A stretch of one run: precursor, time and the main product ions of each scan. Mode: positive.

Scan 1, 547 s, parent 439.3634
moz 439.3613; intensity 1000 / moz 149.0977; intensity 140 / moz 109.1039; intensity 119 / moz 133.1090; intensity 111

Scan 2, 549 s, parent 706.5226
moz 365.1400; intensity 1000 / moz 366.1422; intensity 183 / moz 117.0926; intensity 131 / moz 175.1352; intensity 119 / moz 108.0864; intensity 96 / moz 702.9545; intensity 71 / moz 233.1779; intensity 66 / moz 157.1241; intensity 54 / moz 385.3310; intensity 44 / moz 367.1440; intensity 41 / moz 99.0825; intensity 40 / moz 365.0817; intensity 40 / moz 703.5249; intensity 37 / moz 87.0456; intensity 37

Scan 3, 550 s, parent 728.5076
moz 728.5056; intensity 1000 / moz 725.5041; intensity 163 / moz 726.1718; intensity 142 / moz 725.8388; intensity 134 / moz 726.5063; intensity 102 / moz 726.8364; intensity 23 / moz 563.3916; intensity 20 / moz 447.2994; intensity 19 / moz 117.0935; intensity 17 / moz 505.3374; intensity 15 / moz 724.9839; intensity 15 / moz 365.1439; intensity 12

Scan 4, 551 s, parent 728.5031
moz 728.5064; intensity 1000 / moz 725.8362; intensity 114 / moz 725.5051; intensity 95 / moz 726.1718; intensity 76 / moz 726.5062; intensity 47 / moz 726.8388; intensity 29 / moz 389.2604; intensity 14 / moz 563.3779; intensity 12 / moz 679.4677; intensity 12 / moz 447.2998; intensity 11 / moz 186.1311; intensity 10 / moz 505.3441; intensity 9 / moz 726.4255; intensity 8 / moz 564.3969; intensity 7

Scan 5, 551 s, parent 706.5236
moz 365.1397; intensity 1000 / moz 117.0928; intensity 272 / moz 108.0881; intensity 220 / moz 175.1332; intensity 185 / moz 366.1434; intensity 184 / moz 233.1774; intensity 107 / moz 99.0815; intensity 95 / moz 115.0756; intensity 90 / moz 157.1236; intensity 81 / moz 166.1310; intensity 79 / moz 87.0473; intensity 77 / moz 137.1056; intensity 62 / moz 365.0754; intensity 58 / moz 215.1669; intensity 42

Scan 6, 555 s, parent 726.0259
moz 337.1083; intensity 1000 / moz 621.4332; intensity 451 / moz 447.3067; intensity 317 / moz 389.2580; intensity 273 / moz 157.1066; intensity 263 / moz 338.1154; intensity 263 / moz 505.3361; intensity 250 / moz 233.1772; intensity 240 / moz 723.3961; intensity 217 / moz 467.3109; intensity 214 / moz 563.3711; intensity 209 / moz 723.6039; intensity 201 / moz 175.1336; intensity 196

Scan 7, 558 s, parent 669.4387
moz 669.4361; intensity 1000 / moz 667.4108; intensity 179 / moz 646.4394; intensity 85 / moz 365.1412; intensity 79 / moz 646.9359; intensity 47

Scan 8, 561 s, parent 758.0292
moz 758.0263; intensity 1000 / moz 755.4601; intensity 52 / moz 756.5244; intensity 30 / moz 756.4973; intensity 30 / moz 337.1052; intensity 25 / moz 389.2601; intensity 19 / moz 445.2486; intensity 19

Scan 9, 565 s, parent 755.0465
moz 389.2525; intensity 1000 / moz 563.3840; intensity 836 / moz 175.1348; intensity 697 / moz 505.3417; intensity 610 / moz 621.4269; intensity 590 / moz 445.2355; intensity 518 / moz 186.1278; intensity 502 / moz 669.9307; intensity 492 / moz 337.1040; intensity 482 / moz 115.0778; intensity 467 / moz 677.4507; intensity 441 / moz 448.3034; intensity 420 / moz 752.5065; intensity 420

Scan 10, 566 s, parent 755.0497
moz 447.3008; intensity 1000 / moz 117.0931; intensity 902 / moz 505.3395; intensity 828 / moz 186.1259; intensity 761 / moz 389.2551; intensity 749 / moz 233.1772; intensity 669 / moz 157.1044; intensity 626 / moz 313.1963; intensity 589 / moz 175.1380; intensity 577 / moz 563.3775; intensity 564 / moz 737.4952; intensity 528 / moz 679.4653; intensity 497 / moz 337.1117; intensity 491

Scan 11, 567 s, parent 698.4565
moz 698.4577; intensity 1000 / moz 675.9551; intensity 71 / moz 401.3552; intensity 66 / moz 384.3307; intensity 62 / moz 675.4504; intensity 57 / moz 337.1055; intensity 53 / moz 511.4091; intensity 39

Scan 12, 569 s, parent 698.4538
moz 698.4570; intensity 1000 / moz 675.4584; intensity 92 / moz 384.3392; intensity 60 / moz 337.1111; intensity 58 / moz 117.0916; intensity 47 / moz 401.3629; intensity 45 / moz 675.9532; intensity 45

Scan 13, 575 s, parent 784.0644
moz 157.1036; intensity 1000 / moz 447.2984; intensity 991 / moz 725.8359; intensity 888 / moz 621.4235; intensity 686 / moz 337.1097; intensity 673 / moz 233.1762; intensity 632 / moz 389.2579; intensity 624 / moz 186.1235; intensity 610 / moz 115.0770; intensity 507 / moz 737.5040; intensity 480 / moz 117.0930; intensity 471 / moz 725.5065; intensity 453 / moz 505.3336; intensity 408 / moz 215.1524; intensity 390

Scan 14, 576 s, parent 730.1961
moz 727.4771; intensity 1000 / moz 727.9781; intensity 972 / moz 728.4791; intensity 388 / moz 157.1244; intensity 72 / moz 704.4766; intensity 65 / moz 175.1327; intensity 64 / moz 563.3748; intensity 57 / moz 166.1311; intensity 53 / moz 157.1039; intensity 48 / moz 679.4528; intensity 48 / moz 108.0847; intensity 47

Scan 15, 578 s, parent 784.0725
moz 621.4197; intensity 1000 / moz 389.2577; intensity 900 / moz 447.3035; intensity 796 / moz 175.1373; intensity 787 / moz 337.1042; intensity 730 / moz 157.1096; intensity 711 / moz 563.3839; intensity 683 / moz 725.8310; intensity 536 / moz 680.4658; intensity 488 / moz 737.4985; intensity 488 / moz 725.5093; intensity 417 / moz 564.3818; intensity 360 / moz 738.5123; intensity 360

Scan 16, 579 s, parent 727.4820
moz 727.4760; intensity 1000 / moz 725.5026; intensity 317 / moz 725.8377; intensity 287 / moz 99.0821; intensity 80 / moz 108.0854; intensity 77 / moz 117.0937; intensity 72 / moz 175.1337; intensity 67

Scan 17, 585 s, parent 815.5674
moz 815.5679; intensity 1000 / moz 337.1024; intensity 25 / moz 505.3368; intensity 15 / moz 563.3825; intensity 14 / moz 814.0641; intensity 12 / moz 365.1343; intensity 11 / moz 621.4206; intensity 11 / moz 447.3061; intensity 10

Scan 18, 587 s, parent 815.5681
moz 815.5674; intensity 1000 / moz 563.3842; intensity 22 / moz 337.1110; intensity 22 / moz 117.0931; intensity 15 / moz 505.3459; intensity 14 / moz 186.1252; intensity 13 / moz 365.1375; intensity 10 / moz 157.1283; intensity 9 / moz 447.2966; intensity 9 / moz 621.4262; intensity 9 / moz 506.3309; intensity 9 / moz 679.4829; intensity 9 / moz 389.2584; intensity 9

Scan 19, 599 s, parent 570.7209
moz 570.7212; intensity 1000 / moz 423.1939; intensity 55 / moz 232.1196; intensity 53

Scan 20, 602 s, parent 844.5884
moz 844.5851; intensity 1000 / moz 337.1098; intensity 41 / moz 737.5154; intensity 32 / moz 447.2916; intensity 24 / moz 505.3374; intensity 23 / moz 99.0830; intensity 23 / moz 117.0929; intensity 22

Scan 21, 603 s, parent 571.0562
moz 571.0573; intensity 1000 / moz 261.1128; intensity 69 / moz 174.0739; intensity 69

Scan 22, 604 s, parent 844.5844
moz 844.5875; intensity 1000 / moz 337.1010; intensity 45 / moz 621.4174; intensity 34 / moz 447.2904; intensity 30

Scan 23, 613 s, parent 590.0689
moz 590.0693; intensity 1000 / moz 174.0715; intensity 34 / moz 232.1208; intensity 27 / moz 563.3759; intensity 24 / moz 389.2669; intensity 20 / moz 247.0506; intensity 20

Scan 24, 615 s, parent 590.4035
moz 590.4042; intensity 1000 / moz 447.3057; intensity 30 / moz 249.0659; intensity 26 / moz 175.0715; intensity 23 / moz 563.3837; intensity 20 / moz 233.1118; intensity 20 / moz 247.0524; intensity 19

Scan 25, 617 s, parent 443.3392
moz 443.3394; intensity 1000 / moz 441.3211; intensity 68 / moz 399.2382; intensity 61

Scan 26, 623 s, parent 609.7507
moz 609.7507; intensity 1000 / moz 389.2567; intensity 31 / moz 117.0932; intensity 23 / moz 505.3335; intensity 20 / moz 563.3801; intensity 20 / moz 438.2831; intensity 18 / moz 365.1518; intensity 17

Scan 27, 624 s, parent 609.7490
moz 609.7500; intensity 1000 / moz 290.1556; intensity 25 / moz 496.3291; intensity 22 / moz 261.1354; intensity 21 / moz 155.0805; intensity 20 / moz 174.0759; intensity 20 / moz 447.3023; intensity 19 / moz 409.2698; intensity 19 / moz 232.1173; intensity 18 / moz 87.0455; intensity 16 / moz 608.0812; intensity 15 / moz 389.2574; intensity 15 / moz 175.0675; intensity 14

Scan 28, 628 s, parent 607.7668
moz 328.6873; intensity 1000 / moz 117.0939; intensity 880 / moz 380.2489; intensity 790

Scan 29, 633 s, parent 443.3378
moz 443.3369; intensity 1000 / moz 441.3202; intensity 82 / moz 400.2432; intensity 55 / moz 399.2371; intensity 53

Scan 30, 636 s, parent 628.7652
moz 628.7624; intensity 1000 / moz 286.8867; intensity 40 / moz 155.0812; intensity 38 / moz 203.0945; intensity 34 / moz 447.2928; intensity 33 / moz 389.2556; intensity 26 / moz 380.2494; intensity 23 / moz 174.0694; intensity 21 / moz 117.0894; intensity 19

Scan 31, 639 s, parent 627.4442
moz 624.0374; intensity 1000 / moz 625.0406; intensity 246 / moz 174.0744; intensity 126 / moz 155.0810; intensity 105 / moz 447.2953; intensity 94 / moz 542.0134; intensity 92 / moz 624.3932; intensity 90 / moz 563.3885; intensity 89 / moz 389.2522; intensity 85 / moz 186.1295; intensity 84 / moz 232.1152; intensity 78 / moz 621.4163; intensity 77 / moz 175.1336; intensity 73 / moz 505.3353; intensity 73

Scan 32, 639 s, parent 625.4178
moz 622.0324; intensity 1000 / moz 623.0356; intensity 255 / moz 540.0092; intensity 106 / moz 477.9911; intensity 45 / moz 558.0209; intensity 36 / moz 393.9732; intensity 23 / moz 475.9953; intensity 23 / moz 541.0128; intensity 21 / moz 455.9910; intensity 19 / moz 413.9795; intensity 17 / moz 415.9761; intensity 17 / moz 331.9575; intensity 13

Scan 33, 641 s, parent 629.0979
moz 629.0973; intensity 1000 / moz 621.4198; intensity 30 / moz 447.3007; intensity 26 / moz 117.0898; intensity 23 / moz 380.2474; intensity 23 / moz 389.2560; intensity 22 / moz 505.3372; intensity 20 / moz 467.3138; intensity 20 / moz 204.0956; intensity 19 / moz 438.2866; intensity 18 / moz 563.3754; intensity 18 / moz 409.2664; intensity 15 / moz 262.1334; intensity 15 / moz 261.1364; intensity 13

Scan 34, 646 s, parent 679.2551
moz 365.1388; intensity 1000 / moz 337.1064; intensity 600 / moz 366.1429; intensity 259 / moz 677.4142; intensity 78 / moz 290.8806; intensity 56 / moz 338.1102; intensity 56 / moz 252.8637; intensity 54

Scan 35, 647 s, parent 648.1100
moz 648.1097; intensity 1000 / moz 337.1067; intensity 931 / moz 338.1136; intensity 113 / moz 232.1168; intensity 66 / moz 563.3865; intensity 47 / moz 506.3459; intensity 46

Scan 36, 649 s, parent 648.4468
moz 648.4432; intensity 1000 / moz 337.1071; intensity 491 / moz 338.1158; intensity 99 / moz 563.3857; intensity 35 / moz 505.3425; intensity 32 / moz 467.3098; intensity 29 / moz 447.2989; intensity 27 / moz 525.8550; intensity 26 / moz 496.3353; intensity 23 / moz 305.1017; intensity 22

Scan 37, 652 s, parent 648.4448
moz 648.4449; intensity 1000 / moz 337.1083; intensity 223 / moz 505.3352; intensity 35 / moz 389.2534; intensity 34 / moz 338.1101; intensity 30 / moz 621.4199; intensity 28 / moz 438.2907; intensity 27 / moz 563.3853; intensity 25 / moz 409.2723; intensity 21 / moz 371.2413; intensity 18 / moz 380.2430; intensity 18 / moz 447.2963; intensity 17 / moz 467.3199; intensity 14 / moz 186.1232; intensity 13

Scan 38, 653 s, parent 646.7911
moz 337.1057; intensity 1000 / moz 447.2993; intensity 481 / moz 621.4214; intensity 364 / moz 409.2719; intensity 350 / moz 505.3370; intensity 319 / moz 389.2509; intensity 281 / moz 467.3089; intensity 207 / moz 203.0939; intensity 182 / moz 117.0908; intensity 168 / moz 175.1350; intensity 164 / moz 380.2477; intensity 164 / moz 467.8148; intensity 154 / moz 115.0781; intensity 145 / moz 233.1765; intensity 145

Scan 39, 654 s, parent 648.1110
moz 648.1109; intensity 1000 / moz 337.1085; intensity 103 / moz 563.3857; intensity 30 / moz 389.2579; intensity 26 / moz 338.1118; intensity 25 / moz 447.2943; intensity 25 / moz 505.3339; intensity 24 / moz 174.0741; intensity 24 / moz 232.1146; intensity 23 / moz 438.2988; intensity 23 / moz 409.2641; intensity 22 / moz 467.3092; intensity 20 / moz 380.2463; intensity 18 / moz 496.3339; intensity 18

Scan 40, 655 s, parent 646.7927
moz 337.1067; intensity 1000 / moz 447.2940; intensity 428 / moz 505.3374; intensity 424 / moz 409.2702; intensity 386 / moz 389.2517; intensity 358 / moz 621.4227; intensity 325 / moz 563.3786; intensity 314 / moz 438.2886; intensity 278 / moz 380.2510; intensity 267 / moz 174.0744; intensity 234 / moz 351.2278; intensity 209 / moz 467.8106; intensity 196 / moz 467.3128; intensity 188 / moz 380.7536; intensity 187

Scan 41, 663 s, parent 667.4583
moz 667.4557; intensity 1000 / moz 467.3176; intensity 60 / moz 438.2921; intensity 58 / moz 505.3482; intensity 51 / moz 447.2971; intensity 50 / moz 621.4308; intensity 49 / moz 496.3313; intensity 41 / moz 664.4668; intensity 38 / moz 186.1235; intensity 35 / moz 233.1179; intensity 34 / moz 215.1483; intensity 34

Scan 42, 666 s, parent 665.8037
moz 447.2981; intensity 1000 / moz 409.2691; intensity 937 / moz 438.2974; intensity 829 / moz 389.2487; intensity 683 / moz 563.3770; intensity 641 / moz 663.4692; intensity 638 / moz 496.3364; intensity 527 / moz 467.3141; intensity 486 / moz 175.1345; intensity 467 / moz 371.2437; intensity 467 / moz 117.0942; intensity 454 / moz 525.3602; intensity 451 / moz 380.2448; intensity 416 / moz 351.2231; intensity 381

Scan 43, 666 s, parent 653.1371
moz 337.1063; intensity 1000 / moz 338.1106; intensity 190 / moz 108.0849; intensity 103 / moz 175.1324; intensity 81 / moz 137.1060; intensity 75 / moz 117.0916; intensity 61 / moz 505.3340; intensity 55 / moz 389.2517; intensity 52 / moz 79.0658; intensity 50 / moz 447.2975; intensity 50 / moz 115.0758; intensity 43 / moz 99.0796; intensity 42 / moz 429.2845; intensity 41 / moz 157.1219; intensity 38

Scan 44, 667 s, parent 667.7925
moz 667.7912; intensity 1000 / moz 409.2711; intensity 47 / moz 389.2526; intensity 37 / moz 380.2494; intensity 35 / moz 467.3111; intensity 35 / moz 563.3786; intensity 34 / moz 505.3349; intensity 33 / moz 621.4179; intensity 33 / moz 447.2913; intensity 31 / moz 467.8123; intensity 30 / moz 175.1337; intensity 26 / moz 117.0906; intensity 25 / moz 438.2830; intensity 25 / moz 380.7420; intensity 23

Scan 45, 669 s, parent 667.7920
moz 667.7912; intensity 1000 / moz 389.2512; intensity 44 / moz 621.4255; intensity 28 / moz 409.2668; intensity 27 / moz 447.2939; intensity 27 / moz 505.3347; intensity 26 / moz 380.2427; intensity 26 / moz 117.0919; intensity 26 / moz 438.2884; intensity 25 / moz 563.3780; intensity 24 / moz 467.8108; intensity 23 / moz 467.3070; intensity 20 / moz 496.3354; intensity 19 / moz 313.1972; intensity 18

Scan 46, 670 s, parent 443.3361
moz 443.3376; intensity 1000 / moz 389.1760; intensity 87 / moz 441.3291; intensity 79 / moz 399.2353; intensity 59 / moz 133.9783; intensity 46

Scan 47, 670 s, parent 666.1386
moz 447.2951; intensity 1000 / moz 389.2491; intensity 966 / moz 380.2482; intensity 869 / moz 409.2698; intensity 835 / moz 563.3830; intensity 831 / moz 467.3123; intensity 799 / moz 505.3414; intensity 799 / moz 438.2955; intensity 792 / moz 496.8399; intensity 722 / moz 467.8114; intensity 620 / moz 496.3311; intensity 574 / moz 409.7729; intensity 533 / moz 621.4220; intensity 508 / moz 351.2213; intensity 450

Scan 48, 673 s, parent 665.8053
moz 409.2700; intensity 1000 / moz 467.3131; intensity 906 / moz 438.2890; intensity 832 / moz 447.2997; intensity 769 / moz 505.3414; intensity 736 / moz 389.2556; intensity 677 / moz 621.4236; intensity 603 / moz 496.3292; intensity 550 / moz 563.3781; intensity 535 / moz 496.8323; intensity 509 / moz 380.2527; intensity 500 / moz 117.0921; intensity 478 / moz 663.4598; intensity 395 / moz 467.8076; intensity 382

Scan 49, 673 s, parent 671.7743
moz 668.1252; intensity 1000 / moz 668.4608; intensity 822 / moz 668.7955; intensity 442 / moz 667.7906; intensity 187 / moz 669.1246; intensity 97 / moz 563.3805; intensity 74 / moz 286.8843; intensity 74 / moz 669.4330; intensity 68 / moz 505.3350; intensity 44 / moz 621.4227; intensity 42 / moz 667.4628; intensity 42 / moz 423.1948; intensity 32 / moz 249.0570; intensity 31 / moz 99.0800; intensity 27

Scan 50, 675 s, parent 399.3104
moz 399.3115; intensity 1000 / moz 352.6842; intensity 132 / moz 115.9630; intensity 104 / moz 116.9703; intensity 60 / moz 264.1042; intensity 49

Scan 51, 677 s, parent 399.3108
moz 399.3096; intensity 1000 / moz 352.6840; intensity 157 / moz 264.1062; intensity 71 / moz 353.1839; intensity 64 / moz 117.9602; intensity 63 / moz 133.9760; intensity 53 / moz 325.6506; intensity 44

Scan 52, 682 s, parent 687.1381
moz 687.1381; intensity 1000 / moz 467.3139; intensity 60 / moz 447.2881; intensity 56 / moz 563.3792; intensity 44 / moz 505.3317; intensity 44 / moz 389.2532; intensity 42 / moz 621.4238; intensity 40 / moz 438.2895; intensity 40 / moz 409.2683; intensity 37 / moz 157.1045; intensity 35 / moz 380.7468; intensity 32 / moz 380.2478; intensity 32 / moz 554.8779; intensity 30 / moz 525.3486; intensity 29

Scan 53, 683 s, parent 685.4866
moz 438.2918; intensity 1000 / moz 409.2691; intensity 820 / moz 389.2529; intensity 738 / moz 467.3050; intensity 721 / moz 679.4676; intensity 696 / moz 447.2967; intensity 618 / moz 621.4197; intensity 548 / moz 117.0898; intensity 520 / moz 583.3995; intensity 502 / moz 232.1155; intensity 470 / moz 438.7834; intensity 459 / moz 380.7449; intensity 449 / moz 409.7721; intensity 431 / moz 337.1070; intensity 413

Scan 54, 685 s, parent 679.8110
moz 365.1389; intensity 1000 / moz 337.1059; intensity 466 / moz 366.1422; intensity 298 / moz 409.2697; intensity 195 / moz 338.1105; intensity 180 / moz 389.2513; intensity 173 / moz 467.3070; intensity 169 / moz 447.2950; intensity 134 / moz 496.3306; intensity 112 / moz 438.2880; intensity 101 / moz 525.3520; intensity 96 / moz 621.4161; intensity 92 / moz 467.8108; intensity 85 / moz 371.2429; intensity 84

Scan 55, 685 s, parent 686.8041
moz 686.8032; intensity 1000 / moz 447.2978; intensity 54 / moz 467.3109; intensity 49 / moz 438.2873; intensity 46 / moz 496.3292; intensity 43 / moz 409.2681; intensity 39 / moz 621.4215; intensity 37 / moz 505.3285; intensity 30 / moz 563.3797; intensity 30 / moz 389.2513; intensity 29 / moz 380.2480; intensity 28 / moz 554.3683; intensity 27 / moz 679.4610; intensity 26 / moz 337.1036; intensity 24

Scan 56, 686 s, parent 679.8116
moz 365.1394; intensity 1000 / moz 337.1076; intensity 463 / moz 366.1432; intensity 281 / moz 438.2912; intensity 155 / moz 447.2959; intensity 147 / moz 409.2696; intensity 123 / moz 380.2476; intensity 120 / moz 467.8094; intensity 114 / moz 505.3391; intensity 110 / moz 583.3985; intensity 102 / moz 467.3120; intensity 99 / moz 563.3805; intensity 99 / moz 496.8253; intensity 95 / moz 525.3496; intensity 94

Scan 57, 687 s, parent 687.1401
moz 687.1374; intensity 1000 / moz 409.2693; intensity 42 / moz 621.4201; intensity 39 / moz 389.2555; intensity 39 / moz 496.3311; intensity 36 / moz 438.2915; intensity 33 / moz 447.2964; intensity 32 / moz 505.3314; intensity 31 / moz 525.3564; intensity 29 / moz 467.3089; intensity 27 / moz 380.2482; intensity 26 / moz 525.8513; intensity 22 / moz 371.2430; intensity 21 / moz 467.8117; intensity 21

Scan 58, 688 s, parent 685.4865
moz 447.2968; intensity 1000 / moz 505.3422; intensity 899 / moz 679.4611; intensity 897 / moz 409.2705; intensity 857 / moz 389.2503; intensity 739 / moz 467.3134; intensity 730 / moz 438.2867; intensity 641 / moz 186.1269; intensity 636 / moz 563.3814; intensity 627 / moz 621.4196; intensity 607 / moz 380.2498; intensity 605 / moz 506.3409; intensity 527 / moz 438.7859; intensity 489 / moz 467.8142; intensity 482

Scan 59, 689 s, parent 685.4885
moz 496.3310; intensity 1000 / moz 409.2668; intensity 944 / moz 467.3135; intensity 838 / moz 438.2903; intensity 819 / moz 380.2489; intensity 745 / moz 679.4695; intensity 743 / moz 467.8144; intensity 644 / moz 117.0918; intensity 637 / moz 389.2524; intensity 623 / moz 563.3798; intensity 613 / moz 447.2982; intensity 566 / moz 505.3400; intensity 550 / moz 621.4205; intensity 518 / moz 496.8308; intensity 406

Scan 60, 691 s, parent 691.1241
moz 687.4746; intensity 1000 / moz 687.8069; intensity 793 / moz 688.1418; intensity 260 / moz 687.1390; intensity 130 / moz 688.4777; intensity 105 / moz 688.8034; intensity 54 / moz 447.2976; intensity 36 / moz 481.2351; intensity 28 / moz 117.0921; intensity 27 / moz 307.1161; intensity 22 / moz 389.2480; intensity 21 / moz 621.4233; intensity 21 / moz 687.9017; intensity 21

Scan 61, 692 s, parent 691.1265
moz 687.4730; intensity 1000 / moz 687.8057; intensity 769 / moz 688.1390; intensity 427 / moz 688.4736; intensity 93 / moz 687.1422; intensity 85 / moz 688.8169; intensity 54 / moz 621.4287; intensity 36 / moz 447.2978; intensity 34 / moz 687.7210; intensity 33 / moz 679.4694; intensity 31 / moz 251.0595; intensity 30 / moz 686.8029; intensity 28 / moz 365.1490; intensity 27 / moz 687.3915; intensity 25

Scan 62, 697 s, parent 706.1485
moz 365.1374; intensity 1000 / moz 706.1525; intensity 654 / moz 366.1408; intensity 251 / moz 467.3132; intensity 85 / moz 313.2026; intensity 70 / moz 525.3522; intensity 70 / moz 583.8989; intensity 54 / moz 467.8101; intensity 53 / moz 409.2737; intensity 52 / moz 380.2609; intensity 51 / moz 389.2567; intensity 44

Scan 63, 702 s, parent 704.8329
moz 365.1383; intensity 1000 / moz 366.1415; intensity 226 / moz 389.2551; intensity 186 / moz 409.2648; intensity 186 / moz 467.8119; intensity 172 / moz 438.2913; intensity 152 / moz 447.2951; intensity 142 / moz 467.3128; intensity 139 / moz 563.3729; intensity 123 / moz 621.4187; intensity 111 / moz 409.7724; intensity 99 / moz 186.1259; intensity 93 / moz 351.2319; intensity 85 / moz 679.4581; intensity 85

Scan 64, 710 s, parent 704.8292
moz 365.1370; intensity 1000 / moz 447.2980; intensity 354 / moz 505.3363; intensity 312 / moz 409.2661; intensity 284 / moz 563.3754; intensity 262 / moz 389.2522; intensity 252 / moz 467.3105; intensity 237 / moz 679.4637; intensity 228 / moz 438.2904; intensity 211 / moz 496.3288; intensity 210 / moz 380.2491; intensity 186 / moz 621.4189; intensity 179 / moz 525.3516; intensity 177 / moz 186.1243; intensity 162

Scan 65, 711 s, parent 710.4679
moz 706.8188; intensity 1000 / moz 707.1553; intensity 518 / moz 365.1371; intensity 281 / moz 707.4871; intensity 280 / moz 706.4824; intensity 146 / moz 707.8190; intensity 98 / moz 366.1431; intensity 77 / moz 707.2564; intensity 22 / moz 679.4537; intensity 19 / moz 707.4299; intensity 18 / moz 706.5547; intensity 16 / moz 706.3923; intensity 15

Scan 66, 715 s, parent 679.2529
moz 365.1367; intensity 1000 / moz 337.1075; intensity 520 / moz 366.1395; intensity 223 / moz 677.4150; intensity 91 / moz 338.1095; intensity 82 / moz 339.1122; intensity 36

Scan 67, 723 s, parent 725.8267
moz 725.8320; intensity 1000 / moz 496.3279; intensity 47 / moz 313.2042; intensity 45 / moz 525.3541; intensity 43

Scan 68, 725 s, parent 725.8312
moz 725.8290; intensity 1000 / moz 554.3895; intensity 30

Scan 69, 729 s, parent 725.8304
moz 725.8300; intensity 1000 / moz 380.2560; intensity 19 / moz 438.7898; intensity 14 / moz 438.2863; intensity 12 / moz 496.3319; intensity 12 / moz 467.8029; intensity 11 / moz 409.2712; intensity 11 / moz 525.3532; intensity 11 / moz 117.0904; intensity 11 / moz 706.4858; intensity 11

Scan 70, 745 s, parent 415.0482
moz 149.0599; intensity 1000 / moz 283.0273; intensity 330 / moz 105.0331; intensity 272 / moz 239.0003; intensity 197 / moz 212.9846; intensity 112 / moz 150.0637; intensity 107 / moz 150.9834; intensity 97 / moz 195.0108; intensity 76 / moz 168.9949; intensity 54 / moz 265.0184; intensity 52 / moz 230.9976; intensity 51 / moz 284.0293; intensity 51 / moz 177.0010; intensity 34 / moz 257.0117; intensity 29

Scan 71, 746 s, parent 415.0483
moz 149.0604; intensity 1000 / moz 283.0273; intensity 313 / moz 105.0343; intensity 306 / moz 238.9992; intensity 202 / moz 150.9846; intensity 140 / moz 212.9844; intensity 139 / moz 150.0639; intensity 113 / moz 195.0096; intensity 85 / moz 168.9951; intensity 59 / moz 230.9951; intensity 58 / moz 284.0287; intensity 46 / moz 194.9741; intensity 43 / moz 265.0165; intensity 35 / moz 106.0390; intensity 28

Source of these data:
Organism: Homo sapiens
MS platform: maXis
Preparation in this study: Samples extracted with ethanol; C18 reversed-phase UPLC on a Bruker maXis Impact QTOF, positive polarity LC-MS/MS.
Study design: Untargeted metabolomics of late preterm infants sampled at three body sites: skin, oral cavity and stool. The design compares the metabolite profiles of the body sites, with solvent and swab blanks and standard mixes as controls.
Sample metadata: material: skin swab; clinical group: healthy late preterm infant; method: C18 RP-UPLC maXis Impact positive mode
Repository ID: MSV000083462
